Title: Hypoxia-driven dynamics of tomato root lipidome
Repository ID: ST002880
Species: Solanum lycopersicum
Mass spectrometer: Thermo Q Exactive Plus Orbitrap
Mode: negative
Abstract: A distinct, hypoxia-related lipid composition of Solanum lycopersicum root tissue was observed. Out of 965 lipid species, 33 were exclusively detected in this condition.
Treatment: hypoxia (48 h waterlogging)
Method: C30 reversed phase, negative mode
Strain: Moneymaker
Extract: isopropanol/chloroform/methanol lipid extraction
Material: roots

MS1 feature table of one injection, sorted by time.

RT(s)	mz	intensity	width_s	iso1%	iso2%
1592	241.856	1.1e5	12	-	-
1592	293.049	1.1e5	9	-	-
1592	236.083	1.1e5	264	-	-
1592	170.832	1.0e5	13	-	-
1592	195.024	1.0e5	11	-	-
1592	264.934	9.1e4	9	-	-
1592	129.975	8.8e4	11	-	-
1592	184.889	8.1e4	14	-	-
1594	219.878	3.1e5	16	-	-
1594	113.925	2.9e5	13	-	-
1594	239.060	2.9e5	6	-	-
1594	313.079	2.0e5	6	-	-
1594	190.888	1.5e5	14	-	-
1594	165.040	1.4e5	6	-	-
1594	359.084	8.5e4	6	-	-
1594	160.892	8.4e4	16	-	-
1596	226.963	1.1e5	173	-	-
1599	683.635	5.0e5	6	50	14
1601	915.730	4.8e5	6	64	22
1601	113.024	2.1e5	6	-	-
1601	112.946	1.5e5	3	-	-
1603	131.914	1.8e5	45	-	-
1605	929.746	1.6e5	6	62	18
1605	239.059	1.4e5	4	-	-
1605	313.079	8.3e4	6	-	-
1606	117.935	6.8e5	20	-	-
1606	317.006	1.2e5	20	12	-
1607	197.962	6.9e5	6	-	-
1607	280.898	5.0e5	7	10	-
1607	146.965	1.0e5	6	-	-
1612	941.745	5.4e5	6	66	23
1613	112.946	1.7e5	14	-	-
1614	112.980	2.1e5	29	-	-
1615	929.745	2.1e5	6	65	-
1616	239.060	1.1e5	5	-	-
1616	313.079	9.7e4	5	-	-
1617	113.023	2.5e5	7	-	-
1617	334.855	1.8e5	22	-	-
1618	117.927	6.5e5	456	-	-
1618	113.988	6.5e5	9	-	-
1618	113.925	3.5e5	20	-	-
1618	114.933	3.4e5	188	-	-
1618	336.856	2.7e5	9	11	38
1618	274.896	1.7e5	13	-	-
1618	335.856	1.1e5	23	-	-
1618	332.855	1.0e5	21	-	-
1619	100.925	2.2e5	34	-	-
1619	112.980	2.1e5	12	-	-
1620	112.980	1.8e5	18	-	-
1622	955.761	6.5e5	8	60	19
1623	154.973	1.8e5	6	-	-
1623	195.024	1.4e5	6	-	-
1624	180.972	4.8e5	6	-	-
1624	222.878	3.8e5	13	-	-
1624	929.746	3.0e5	5	70	20
1624	220.877	2.3e5	14	-	-
1624	219.878	2.3e5	15	-	-
1624	218.877	1.4e5	14	-	-
1624	221.878	1.3e5	27	-	-
1624	163.839	9.7e4	6	-	-
1624	165.836	8.0e4	7	-	-
1625	239.060	1.7e5	5	-	-
1625	313.079	1.1e5	6	-	-
1625	165.040	7.8e4	6	-	-
1628	103.039	1.6e5	85	-	-
1628	112.946	1.5e5	4	-	-
1633	112.980	1.9e5	19	-	-
1635	955.761	5.3e5	6	63	24
1635	313.079	9.9e4	6	-	-
1636	146.965	9.7e4	22	-	-
1637	280.898	5.5e5	12	-	-
1637	241.856	1.1e5	14	-	-
1637	243.853	8.2e4	13	-	-
1639	294.950	6.8e5	22	11	-
1639	711.666	3.6e5	5	43	14
1639	113.024	1.6e5	6	-	-
1639	243.953	1.5e5	18	-	-
1639	317.006	1.1e5	13	-	-
1642	313.079	8.0e4	5	-	-
1645	943.761	4.9e5	5	60	22
1647	103.039	1.8e5	82	-	-
1648	957.777	5.6e5	6	64	25
1648	112.945	1.9e5	9	-	-
1649	113.925	2.8e5	31	-	-
1649	112.980	2.1e5	32	-	-
1651	112.946	1.8e5	19	-	-
1655	969.777	4.7e5	6	67	27
1657	117.935	6.4e5	32	-	-
1657	725.682	6.3e5	6	55	14
1659	159.065	7.8e4	586	-	-
1662	983.792	1.8e5	8	78	-
1662	165.836	9.0e4	19	-	-
1664	281.898	8.7e4	18	-	-
1666	112.981	2.0e5	23	-	-
1666	112.981	1.7e5	6	-	-
1667	113.988	6.4e5	48	-	-
1668	150.888	1.3e5	8	-	-
1670	117.935	5.9e5	14	-	-
1670	228.905	5.4e5	218	-	-
1673	739.698	2.8e5	6	53	-
1674	117.935	7.1e5	5	-	-
1674	100.925	2.3e5	128	-	-
1678	117.935	6.5e5	8	-	-
1679	997.808	1.5e5	5	62	-
1684	985.808	1.5e5	6	65	-
1685	113.925	3.0e5	34	-	-
1687	112.980	2.2e5	26	-	-
1689	753.713	3.3e5	6	52	17
1689	113.023	2.1e5	13	-	-
1690	117.935	7.1e5	8	-	-
1690	213.910	5.0e5	141	13	-
1690	317.006	2.7e5	138	-	-
1690	210.916	2.6e5	145	-	-
1690	397.889	1.1e5	129	-	-
1690	184.889	8.2e4	73	-	-
1692	243.953	2.4e5	81	-	-
1692	112.945	1.9e5	27	-	-
1693	188.887	7.6e4	54	-	-
1695	131.914	1.7e5	327	14	-
1695	221.878	1.4e5	78	-	-
1695	293.049	1.0e5	17	-	-
1695	296.893	8.8e4	30	-	-
1697	160.917	3.6e5	634	-	-
1697	340.940	9.2e4	55	-	-
1698	113.925	2.9e5	122	-	-
1701	767.729	2.8e5	8	54	-
1705	112.980	2.1e5	43	-	-
1705	117.918	2.0e5	85	-	-
1706	117.935	6.9e5	44	-	-
1706	112.945	2.0e5	18	-	-
1708	214.909	1.4e5	139	-	-
1708	268.876	1.3e5	112	-	-
1708	281.898	1.1e5	73	-	-
1709	116.920	6.8e5	46	-	-
1711	138.018	1.8e5	334	-	-
1713	113.023	2.3e5	13	-	-
1713	112.980	2.2e5	32	-	-
1713	332.855	1.0e5	26	-	-
1714	113.988	6.5e5	48	-	-
1714	781.745	2.6e5	6	60	-
1714	321.870	9.9e4	124	-	-
1716	249.964	2.5e5	99	18	-
1716	112.946	2.0e5	8	-	-
1716	248.849	1.2e5	119	-	-
1718	234.924	1.7e5	106	-	-
1721	170.832	1.9e5	112	-	-
1721	192.856	1.5e5	101	-	-
1722	154.973	2.0e5	115	-	-
1724	348.886	1.6e5	109	-	-
1724	302.954	1.0e5	94	-	-
1727	146.965	2.3e5	177	-	-
1727	243.853	2.1e5	113	-	-
1727	172.829	1.0e5	25	-	-
1729	165.836	2.2e5	21	-	-
1729	163.839	2.2e5	37	-	-
1729	144.027	1.0e5	74	-	-
1730	241.856	3.2e5	116	-	-
1730	190.859	2.5e5	122	-	-
1730	195.024	1.5e5	95	-	-
1730	168.835	1.2e5	101	-	-
1730	270.870	7.8e4	109	-	-
1734	113.988	6.8e5	44	-	-
1734	113.023	2.4e5	6	-	-
1734	246.852	8.8e4	141	-	-
1743	149.936	1.4e5	64	-	-
1744	113.023	2.2e5	20	-	-
1749	117.935	5.5e5	22	-	-
1749	112.946	1.8e5	26	-	-
1751	823.792	3.8e5	6	60	-
1754	112.980	2.1e5	36	-	-
1755	319.873	2.6e5	134	-	-
1758	338.858	1.0e5	161	-	-
1760	113.023	2.5e5	14	-	-
1768	112.945	1.9e5	11	-	-
1769	113.988	6.1e5	11	-	-
1771	851.823	1.8e5	5	-	-
1772	113.023	2.1e5	9	-	-
1772	138.018	1.8e5	17	12	-
1774	117.935	5.2e5	14	-	-
1774	330.857	1.6e5	179	-	-
1774	100.925	1.6e5	151	-	-
1775	112.980	1.9e5	35	-	-
1780	138.018	1.8e5	6	-	-
1780	112.946	1.7e5	14	-	-
1783	136.890	3.9e5	212	-	-
1791	135.894	1.4e5	251	-	-
1793	117.935	4.9e5	134	-	-
1794	113.023	2.2e5	12	-	-
1794	112.945	1.9e5	14	-	-
1799	113.023	2.2e5	6	-	-
1800	112.980	2.1e5	43	-	-
1803	138.018	1.8e5	40	8	-
1811	113.988	6.5e5	35	-	-
1811	206.850	5.7e5	161	-	-
1817	210.848	5.8e5	160	-	-
1817	208.848	4.5e5	163	-	-
1817	112.980	2.3e5	27	-	-
1817	112.945	1.9e5	6	-	-
1817	178.858	1.3e5	143	-	-
1819	177.859	1.4e5	139	-	-
1819	176.858	8.9e4	149	-	-
1819	165.018	8.7e4	193	-	-
1819	211.846	7.9e4	163	-	-
1821	113.024	1.6e5	9	-	-
1823	211.850	3.1e5	166	-	-
1823	214.846	3.0e5	160	-	-
1823	112.980	2.6e5	27	-	-
1823	213.847	1.3e5	122	-	-
1824	299.919	2.5e5	242	-	-
1827	214.851	3.7e5	163	-	-
1827	174.860	1.3e5	161	-	-
1827	367.907	1.0e5	132	19	-
1829	209.849	5.9e5	163	-	-
1829	119.106	1.1e5	658	-	-
1829	153.868	8.4e4	84	-	-
1829	182.861	8.0e4	130	-	-
1831	180.859	1.8e5	163	-	-
1837	113.988	6.7e5	8	-	-
1837	138.018	2.0e5	386	8	-
1840	112.946	2.1e5	37	-	-
1840	216.848	1.2e5	147	-	-
1842	113.988	6.8e5	10	-	-
1842	319.817	1.4e5	151	-	-
1842	179.840	1.1e5	99	-	-
1843	113.023	2.3e5	10	-	-
1843	112.980	2.3e5	31	-	-
1843	181.837	1.2e5	99	-	-
1843	175.980	8.2e4	226	-	-
1845	201.801	1.5e5	82	-	-
1847	199.804	6.2e5	98	-	-
1852	137.023	1.1e5	715	-	-
1858	103.039	2.0e5	147	-	-
1861	193.815	7.5e4	75	-	-
1862	113.022	2.3e5	9	-	-
1865	112.980	2.4e5	31	-	-
1867	321.814	1.4e5	133	-	-
1871	113.023	2.6e5	12	-	-
1874	112.980	2.5e5	25	-	-
1877	170.943	9.5e4	398	-	-
1878	113.988	7.0e5	32	-	-
1882	113.024	2.3e5	8	-	-
1884	113.988	7.1e5	15	-	-
1887	113.023	2.3e5	9	-	-
1887	150.888	1.0e5	165	-	-
1892	113.023	2.6e5	16	-	-
1892	112.980	2.5e5	45	-	-
1893	112.945	2.2e5	30	-	-
1895	275.824	1.4e5	149	-	-
1896	273.827	1.5e5	144	-	-
1899	112.981	2.4e5	11	-	-
1900	292.868	2.1e5	597	-	-
1900	232.986	1.3e5	252	-	-
1901	290.866	4.7e5	599	-	-
1901	287.866	3.2e5	556	-	-
1901	284.867	2.8e5	593	-	-
1901	286.865	1.8e5	598	-	-
1903	288.865	3.2e5	600	-	-
1903	289.866	2.1e5	568	-	-
1903	439.821	8.1e4	166	-	-
1905	113.024	1.7e5	9	-	-
1906	112.946	1.7e5	14	-	-
1910	227.981	2.3e5	634	-	-
1913	112.980	2.2e5	12	-	-
1919	112.946	2.1e5	19	-	-
1920	162.019	1.1e5	902	-	-
1923	112.980	2.3e5	16	-	-
1924	527.873	1.3e5	468	-	-
1928	112.980	2.1e5	18	-	-
1930	113.024	1.5e5	5	-	-
1932	112.945	2.2e5	6	-	-
1932	112.987	1.9e5	134	-	-
1932	122.023	7.8e4	399	-	-
1935	112.980	2.4e5	19	-	-
1935	103.039	1.9e5	65	-	-
1936	113.023	2.6e5	11	-	-
1944	112.980	2.3e5	21	-	-
1948	112.946	2.4e5	13	-	-
1953	113.023	2.8e5	18	-	-
1953	101.932	1.2e5	85	-	-
1956	272.019	1.1e5	624	-	-
1958	112.980	2.3e5	19	-	-
1967	100.924	1.6e5	84	-	-
1969	117.935	4.4e5	87	-	-
1969	113.023	2.7e5	9	-	-
1969	112.980	2.6e5	25	-	-
1976	113.023	2.8e5	8	-	-
1980	112.945	2.4e5	9	-	-
1982	113.024	2.5e5	12	-	-
1982	103.039	2.0e5	37	-	-
1989	112.980	2.6e5	32	-	-
1992	112.945	2.4e5	12	-	-
1998	112.981	2.5e5	27	-	-
2001	113.023	2.8e5	6	-	-
2001	112.946	2.0e5	13	-	-
2001	114.988	1.9e5	562	-	-
2004	112.980	2.6e5	15	-	-
2004	103.039	1.9e5	30	-	-
2009	112.980	2.4e5	24	-	-
2018	117.935	3.8e5	11	-	-
2020	113.023	2.5e5	6	-	-
2022	112.980	2.3e5	40	-	-
2022	103.039	2.0e5	8	-	-
2022	150.888	8.9e4	35	-	-
2023	117.935	3.9e5	8	-	-
2028	113.023	2.8e5	8	-	-
2032	117.935	3.8e5	19	-	-
2033	116.920	3.4e5	6	-	-
2033	113.023	2.7e5	7	-	-
2036	103.039	1.9e5	34	7	-
2039	112.981	2.3e5	29	-	-
2040	300.068	1.2e5	486	11	-
2042	113.023	2.9e5	9	-	-
2043	160.892	7.8e4	150	-	-
2047	112.946	2.3e5	22	-	-
2050	117.935	3.8e5	9	-	-
2053	113.023	2.9e5	8	-	-
2057	112.946	2.3e5	11	-	-
2058	112.980	2.5e5	20	-	-
2058	112.981	2.2e5	18	-	-
2058	113.022	1.6e5	5	-	-
2061	117.935	3.8e5	11	-	-
2061	112.944	2.0e5	7	-	-
2063	150.888	7.8e4	23	-	-
2065	113.987	7.0e5	4	-	-
2071	112.980	2.3e5	16	-	-
2075	112.980	2.8e5	20	-	-
2075	158.990	1.2e5	552	-	-
2077	113.023	2.8e5	15	-	-
2082	112.980	2.8e5	15	-	-
2084	117.935	4.2e5	33	-	-
2087	112.946	2.4e5	12	-	-
2094	113.023	2.8e5	16	-	-
2094	112.980	2.4e5	21	-	-
2096	150.888	9.4e4	37	-	-
2105	112.980	2.6e5	6	-	-
2110	112.980	2.7e5	29	-	-
2110	112.946	2.3e5	9	-	-
2118	113.023	2.7e5	18	-	-
2118	103.039	1.8e5	82	-	-
2119	112.945	2.3e5	19	-	-
2120	112.981	2.4e5	13	-	-
2129	112.980	2.6e5	10	-	-
2130	117.935	4.2e5	53	-	-
2130	112.946	2.5e5	19	-	-
2134	112.944	1.4e5	8	-	-
2134	134.893	5.1e5	12	-	-
2137	112.980	2.5e5	16	-	-
2140	113.022	1.4e5	8	-	-
2145	113.023	2.8e5	20	-	-
2148	134.893	5.2e5	10	-	-
2150	112.981	2.3e5	17	-	-
2153	112.980	2.7e5	21	-	-
2157	134.893	5.3e5	9	-	-
2160	113.023	2.5e5	7	-	-
2162	188.887	8.4e4	101	-	-
2166	112.945	2.5e5	12	-	-
2168	113.022	2.3e5	9	-	-
2173	113.023	2.8e5	10	-	-
2174	112.946	2.3e5	7	-	-
2174	112.980	2.3e5	17	-	-
2174	112.980	2.5e5	17	-	-
2176	103.039	2.0e5	44	-	-
2177	112.988	3.1e5	682	-	-
2183	113.022	2.6e5	7	-	-
2183	145.049	2.0e5	105	-	-
2188	112.945	2.5e5	27	-	-
2190	134.893	5.2e5	13	-	-
2192	113.023	2.6e5	16	-	-
2193	112.980	2.8e5	28	-	-
2201	117.935	4.0e5	94	-	-
2203	113.023	2.4e5	6	-	-
2203	112.946	2.2e5	7	-	-
2206	112.980	2.6e5	4	-	-
2208	113.023	2.8e5	6	-	-
2208	112.981	2.4e5	16	-	-
2210	112.980	2.7e5	32	-	-
2219	103.039	1.8e5	36	10	-
2219	113.022	1.4e5	7	-	-
2219	100.945	1.3e5	517	-	-
2219	158.990	1.1e5	107	-	-
2224	112.981	2.4e5	9	-	-
2227	113.023	2.8e5	4	-	-
2227	138.018	1.7e5	19	-	-
2230	112.946	2.4e5	10	-	-
2234	112.980	2.4e5	16	-	-
2234	112.981	2.3e5	6	-	-
2235	112.945	2.5e5	12	-	-
2235	138.018	1.7e5	80	-	-
2238	113.023	2.8e5	13	-	-
2239	413.896	7.6e4	372	-	-
2239	348.886	7.5e4	408	-	-
2243	113.024	2.3e5	8	-	-
2244	520.910	2.3e5	178	-	-
2244	112.987	2.1e5	101	-	-
2247	459.886	1.1e5	436	-	-
2248	150.888	8.4e4	142	-	-
2249	384.935	6.1e5	354	-	-
2249	134.893	5.5e5	24	-	-
2251	113.023	2.7e5	3	-	-
2252	116.920	3.5e5	7	-	-
